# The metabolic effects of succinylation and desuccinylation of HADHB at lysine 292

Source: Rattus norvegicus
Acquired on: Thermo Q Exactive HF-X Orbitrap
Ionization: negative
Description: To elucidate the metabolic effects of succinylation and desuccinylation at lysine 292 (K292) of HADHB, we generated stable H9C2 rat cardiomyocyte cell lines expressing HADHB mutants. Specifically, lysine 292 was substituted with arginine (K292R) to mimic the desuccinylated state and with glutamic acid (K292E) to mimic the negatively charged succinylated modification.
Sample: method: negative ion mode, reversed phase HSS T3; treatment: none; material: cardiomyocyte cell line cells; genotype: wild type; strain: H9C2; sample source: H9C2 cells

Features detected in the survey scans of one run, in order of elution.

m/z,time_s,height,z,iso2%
573.2720,231,5.3e6,1,-
95.0240,231,6.4e5,-,-
193.0858,231,6.3e5,-,-
272.0887,231,5.7e5,-,-
149.0597,231,5.4e5,-,-
288.1270,232,5.1e6,1,-
211.0967,232,1.5e6,-,-
717.3404,232,1.1e6,2,-
210.1494,232,1.0e6,-,-
333.0914,232,7.0e5,-,-
177.0398,232,4.9e5,-,-
165.0740,232,4.8e5,-,-
151.0248,232,1.1e6,-,-
197.0811,232,9.1e5,-,-
534.0651,232,8.2e5,-,-
215.0916,232,5.5e5,-,-
524.9291,232,5.4e5,-,-
466.0770,232,5.1e5,-,-
115.0582,232,5.0e5,-,-
149.0960,232,4.6e5,-,-
241.1080,233,2.3e6,-,-
794.3799,233,8.1e5,-,-
338.0475,233,6.5e5,-,-
149.0082,233,5.2e5,-,-
206.0820,233,4.8e5,-,-
131.0705,234,4.5e6,-,-
123.0441,234,1.1e6,-,-
201.1128,234,1.0e6,-,-
261.1343,234,9.8e5,-,-
200.1281,234,8.2e5,-,-
154.0134,234,6.4e5,-,-
280.9812,234,4.5e5,-,-
408.1233,235,3.2e6,-,-
330.1455,235,8.0e5,-,-
148.0428,235,6.4e5,-,-
180.9890,235,4.8e5,-,-
147.0287,235,6.4e5,-,-
201.0764,235,6.1e5,-,-
183.0652,235,4.8e5,-,-
239.0898,236,9.4e5,-,-
188.1075,236,8.3e5,-,-
225.1124,236,7.8e5,-,-
558.2135,236,6.8e5,-,-
659.2206,236,6.7e5,-,-
227.0914,236,5.7e5,-,-
365.0702,237,6.1e6,1,39
661.1691,237,5.1e6,1,18
683.1489,237,4.2e6,1,14
88.2610,237,3.4e6,-,-
729.0836,237,3.3e6,1,20
88.2645,237,2.3e6,-,-
370.1073,237,2.0e6,-,-
307.1525,237,1.5e6,-,-
494.1638,237,1.1e6,-,-
185.1541,237,1.0e6,-,-
530.1254,237,1.0e6,-,-
183.0040,237,9.4e5,-,-
518.2158,237,8.3e5,-,-
434.9830,237,7.9e5,-,-
237.0777,237,7.5e5,-,-
409.1251,237,6.9e5,-,-
123.0077,237,6.5e5,-,-
324.0919,237,6.2e5,-,-
452.0284,237,6.1e5,-,-
233.0923,238,5.9e6,1,-
427.0711,238,3.7e6,1,-
637.2111,238,2.1e6,-,-
471.1185,238,1.2e6,-,-
176.9349,238,9.0e5,-,-
79.9567,238,8.0e5,-,-
391.0034,238,7.6e5,-,-
82.2207,238,6.3e5,-,-
88.5150,238,6.1e5,-,-
419.1257,238,6.1e5,-,-
134.0236,238,5.8e5,-,-
88.9869,238,4.9e5,-,-
121.0383,238,5.8e5,-,-
473.0049,239,4.4e6,1,-
297.1342,239,4.0e6,1,-
357.1543,239,2.5e6,-,-
432.9872,239,1.3e6,-,-
432.1807,239,1.3e6,-,-
179.0701,239,1.2e6,-,-
359.1250,239,1.2e6,-,-
231.1238,239,9.5e5,-,-
181.9401,239,7.6e5,-,-
166.0503,239,6.9e5,-,-
335.1083,239,5.2e5,-,-
225.0073,240,7.4e5,-,-
353.1294,240,7.4e5,-,-
266.0858,240,7.3e5,-,-
127.0751,240,6.5e5,-,-
452.1482,241,1.3e6,-,-
79.9538,241,1.2e6,-,-
294.4794,241,7.8e5,-,-
195.1017,241,7.0e5,-,-
208.0975,241,6.6e5,-,-
260.9747,241,6.5e5,-,-
411.0064,241,5.6e6,1,35
356.0454,241,4.1e6,1,-
